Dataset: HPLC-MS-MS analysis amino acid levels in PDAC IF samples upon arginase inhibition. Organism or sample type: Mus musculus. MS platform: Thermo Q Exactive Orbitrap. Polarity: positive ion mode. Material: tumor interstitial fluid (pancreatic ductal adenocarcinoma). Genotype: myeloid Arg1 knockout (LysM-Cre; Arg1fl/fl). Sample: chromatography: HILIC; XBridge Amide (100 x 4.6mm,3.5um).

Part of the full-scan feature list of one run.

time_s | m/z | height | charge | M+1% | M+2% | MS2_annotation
552 | 430.870 | 1.7e7 | 1 | 10 | 36 |
552 | 122.924 | 2.1e6 | - | - | - |
552 | 318.878 | 2.1e6 | 1 | 5 | 30 |
552 | 290.883 | 2.1e6 | 1 | 6 | 24 |
552 | 336.889 | 1.8e6 | 1 | 8 | - |
552 | 238.913 | 1.8e6 | 1 | 5 | - |
552 | 220.901 | 1.4e6 | - | - | - |
552 | 308.849 | 1.1e6 | - | - | - |
553 | 136.940 | 2.5e8 | 1 | 2 | 15 |
553 | 112.896 | 3.6e6 | - | - | - |
555 | 79.990 | 2.3e7 | 1 | 2 | 9 |
555 | 114.893 | 1.0e6 | - | - | - |
556 | 414.896 | 1.9e7 | 1 | 7 | 27 |
556 | 104.992 | 6.9e6 | - | - | - |
556 | 90.055 | 3.0e6 | - | - | - |
556 | 274.909 | 1.5e6 | - | - | - |
556 | 302.904 | 1.4e6 | - | - | - |
558 | 316.920 | 5.6e7 | 1 | 6 | 21 |
558 | 160.901 | 3.3e6 | - | - | - |
559 | 218.943 | 9.3e7 | 1 | 4 | 15 |
559 | 64.016 | 2.6e7 | - | - | - |
559 | 496.899 | 5.8e6 | 1 | 7 | 7 |
560 | 300.946 | 7.3e7 | 1 | 6 | 14 |
560 | 398.922 | 2.3e7 | 1 | 9 | 21 |
560 | 480.926 | 1.2e7 | 1 | 11 | 20 |
560 | 161.993 | 2.1e6 | 1 | 4 | 7 |
560 | 258.936 | 1.6e6 | - | - | - |
560 | 286.930 | 1.5e6 | 1 | 9 | 13 |
562 | 120.966 | 6.0e7 | 1 | 2 | 8 |
562 | 382.949 | 3.2e7 | 1 | 8 | 13 |
562 | 324.907 | 1.2e6 | - | - | - |
562 | 150.977 | 1.1e6 | - | - | - |
562 | 180.987 | 9.9e5 | - | - | - |
563 | 202.969 | 9.6e7 | 1 | 4 | 7 |
563 | 464.952 | 1.8e7 | 1 | 10 | 13 |
565 | 104.992 | 1.3e8 | - | - | - |
565 | 284.972 | 1.1e8 | 1 | 6 | 6 |
565 | 368.972 | 2.9e6 | - | - | - |
566 | 64.016 | 4.6e7 | - | - | - |
566 | 270.956 | 2.1e6 | 1 | 6 | 10 |
567 | 64.016 | 5.2e7 | - | - | - |
572 | 104.992 | 1.8e8 | - | - | - |
572 | 64.016 | 6.1e7 | - | - | - |
572 | 366.975 | 4.4e7 | 1 | 9 | - |
572 | 448.978 | 2.7e7 | 1 | 11 | 6 |
573 | 128.953 | 4.3e6 | - | - | - |
573 | 228.022 | 3.5e6 | 1 | 9 | - |
573 | 269.013 | 1.5e6 | - | - | - |
577 | 186.992 | 5.9e6 | - | - | - |
577 | 336.985 | 1.6e6 | - | - | - |
577 | 187.005 | 1.5e6 | - | - | - |
577 | 435.008 | 1.5e6 | 1 | 9 | - |
579 | 104.992 | 2.0e8 | 1 | 2 | - |
580 | 64.016 | 6.5e7 | 1 | 2 | - |
580 | 105.042 | 3.0e7 | 1 | 4 | - |
580 | 82.026 | 9.9e5 | - | - | - |
581 | 186.995 | 2.7e8 | 1 | 4 | 1 |
581 | 268.998 | 2.5e8 | 1 | 7 | - |
581 | 351.001 | 1.0e8 | 1 | 9 | - |
581 | 433.004 | 6.1e7 | 1 | 10 | - |
581 | 146.019 | 4.3e7 | 1 | 4 | - |
581 | 254.983 | 4.4e6 | - | - | - |
581 | 135.003 | 2.4e6 | - | - | - |
581 | 172.980 | 1.5e6 | - | - | - |
581 | 418.988 | 1.1e6 | 1 | 13 | - |
586 | 83.060 | 3.3e6 | - | - | - |
586 | 135.003 | 2.5e6 | - | - | - |
586 | 353.005 | 1.7e6 | - | - | - |
586 | 90.977 | 1.1e6 | - | - | - |
587 | 271.002 | 3.1e6 | 1 | 8 | - |
587 | 269.013 | 1.5e6 | - | - | - |
587 | 104.996 | 1.4e6 | - | - | - |
588 | 268.986 | 2.4e6 | - | - | - |
588 | 246.933 | 1.3e6 | - | - | - |
590 | 186.988 | 2.3e6 | - | - | - |
590 | 328.935 | 1.3e6 | - | - | - |
593 | 165.013 | 2.7e6 | - | - | - |
594 | 83.060 | 3.5e6 | - | - | - |
594 | 187.004 | 1.6e6 | - | - | - |
594 | 187.002 | 1.2e6 | - | - | - |
595 | 244.954 | 1.8e6 | - | - | - |
598 | 64.016 | 5.1e7 | - | - | - |
598 | 164.930 | 2.7e6 | - | - | - |
600 | 186.992 | 4.4e6 | - | - | - |
601 | 64.016 | 5.4e7 | - | - | - |
601 | 79.990 | 3.2e6 | - | - | - |
604 | 104.988 | 1.3e6 | - | - | - |
606 | 289.975 | 1.9e6 | - | - | - |
606 | 371.978 | 1.4e6 | 1 | 10 | - |
608 | 374.962 | 4.0e6 | 1 | 9 | - |
608 | 62.982 | 1.7e6 | - | - | - |
609 | 128.953 | 1.5e7 | - | - | - |
609 | 226.988 | 1.0e7 | 1 | 4 | - |
609 | 292.959 | 7.9e6 | 1 | 5 | 1 |
609 | 185.990 | 5.3e6 | - | - | - |
609 | 207.972 | 3.6e6 | 1 | 3 | - |
609 | 456.965 | 1.6e6 | 1 | 13 | - |
609 | 270.977 | 1.1e6 | 1 | 6 | - |
611 | 104.996 | 1.0e6 | - | - | - |
614 | 64.016 | 3.8e7 | - | - | - |
616 | 64.016 | 4.2e7 | - | - | - |
618 | 308.933 | 1.8e6 | - | - | - |
618 | 62.982 | 1.7e6 | - | - | - |
619 | 142.948 | 2.5e6 | - | - | - |
619 | 242.961 | 1.9e6 | - | - | - |
619 | 205.035 | 1.0e6 | - | - | - |
621 | 83.060 | 4.2e6 | - | - | - |
621 | 144.927 | 3.6e6 | - | - | - |
621 | 392.042 | 1.2e6 | 1 | 9 | - |
622 | 64.016 | 2.2e7 | - | - | - |
622 | 164.008 | 5.0e6 | - | - | - |
622 | 228.037 | 3.6e6 | 1 | 5 | - |
622 | 310.040 | 2.4e6 | 1 | 8 | - |
622 | 288.058 | 2.0e6 | 1 | 7 | - |
625 | 78.956 | 1.1e6 | - | - | - |
628 | 112.087 | 9.3e6 | 1 | 5 | - |
629 | 201.964 | 1.1e6 | - | - | - |
631 | 206.055 | 1.7e7 | 1 | 5 | 1 |
631 | 132.102 | 2.9e6 | - | - | - |
631 | 244.011 | 1.1e6 | 1 | 5 | 6 |
632 | 104.107 | 1.5e6 | 1 | 5 | - |
634 | 142.026 | 1.1e7 | 1 | 2 | 1 |
636 | 64.016 | 6.0e6 | - | - | - |
637 | 83.060 | 4.4e6 | - | - | - |
641 | 90.055 | 2.0e6 | - | - | - |
643 | 227.223 | 1.2e7 | - | - | - | C12H27N4+
644 | 114.066 | 1.9e6 | - | - | - |
650 | 64.016 | 3.3e6 | - | - | - |
653 | 184.073 | 6.4e7 | 1 | 5 | 1 | C5H15NO4P+
653 | 222.029 | 5.9e6 | 1 | 5 | 6 |
653 | 132.102 | 3.1e6 | - | - | - | C6H14NO2+
653 | 228.226 | 1.5e6 | - | - | - |
658 | 74.060 | 1.4e6 | - | - | - |
679 | 127.123 | 1.0e6 | - | - | - |
691 | 122.084 | 2.6e6 | - | - | - |
696 | 203.150 | 9.2e6 | 1 | 7 | - |
696 | 133.097 | 1.9e6 | - | - | - |
699 | 132.102 | 3.0e6 | - | - | - |
700 | 75.076 | 2.9e6 | - | - | - |
700 | 90.055 | 1.8e6 | - | - | - |
701 | 114.066 | 1.7e6 | - | - | - |
704 | 140.112 | 1.0e6 | - | - | - |
706 | 140.101 | 9.9e5 | - | - | - |
709 | 279.208 | 1.2e6 | - | - | - |
710 | 140.108 | 1.8e8 | 1 | 0 | - |
710 | 122.084 | 6.3e7 | 1 | 0 | - |
710 | 122.097 | 2.2e7 | - | - | - |
710 | 246.181 | 7.0e6 | 1 | 10 | - |
710 | 139.105 | 6.6e6 | - | - | - |
710 | 75.076 | 4.3e6 | - | - | - |
710 | 133.097 | 4.3e6 | 1 | 5 | - |
710 | 132.102 | 3.1e6 | - | - | - |
710 | 116.070 | 3.0e6 | - | - | - | C5H10NO2+
710 | 121.081 | 2.2e6 | - | - | - |
710 | 139.111 | 1.8e6 | - | - | - |
710 | 191.139 | 1.0e6 | 1 | 10 | - |
713 | 64.016 | 1.5e6 | - | - | - |
721 | 137.103 | 1.5e6 | - | - | - |
724 | 185.127 | 3.4e7 | - | - | - |
724 | 175.119 | 3.1e7 | 1 | 7 | - | Arginine, C6H14N4O2 [M+H]+
724 | 155.127 | 1.2e7 | - | - | - |
724 | 130.086 | 5.6e6 | 1 | 5 | - | C6H12NO2+
724 | 357.249 | 2.3e6 | 1 | 17 | - |
724 | 184.124 | 1.6e6 | - | - | - |
724 | 260.196 | 1.2e6 | - | - | - |
725 | 147.113 | 2.0e7 | 1 | 7 | - |
725 | 189.159 | 1.1e7 | - | - | - |
726 | 137.103 | 1.6e6 | 1 | 7 | - |
731 | 64.016 | 1.4e6 | - | - | - |
732 | 190.163 | 1.0e6 | 1 | 3 | - |
734 | 161.128 | 4.1e6 | 1 | 7 | - |
738 | 83.060 | 4.2e6 | - | - | - |
743 | 122.097 | 7.9e6 | - | - | - |
743 | 83.060 | 3.9e6 | - | - | - |
757 | 83.060 | 3.7e6 | - | - | - |
760 | 90.055 | 1.6e6 | - | - | - |
766 | 83.060 | 3.6e6 | - | - | - |
767 | 157.170 | 3.4e6 | 1 | 8 | - |
798 | 83.060 | 4.1e6 | - | - | - |
802 | 90.055 | 1.3e6 | - | - | - |
818 | 83.060 | 4.1e6 | - | - | - |
859 | 60.045 | 1.3e6 | - | - | - |
864 | 83.060 | 4.4e6 | - | - | - |
870 | 83.060 | 4.9e6 | - | - | - |
878 | 81.045 | 1.0e6 | - | - | - |
882 | 83.060 | 5.1e6 | - | - | - |
896 | 60.045 | 1.5e6 | - | - | - |
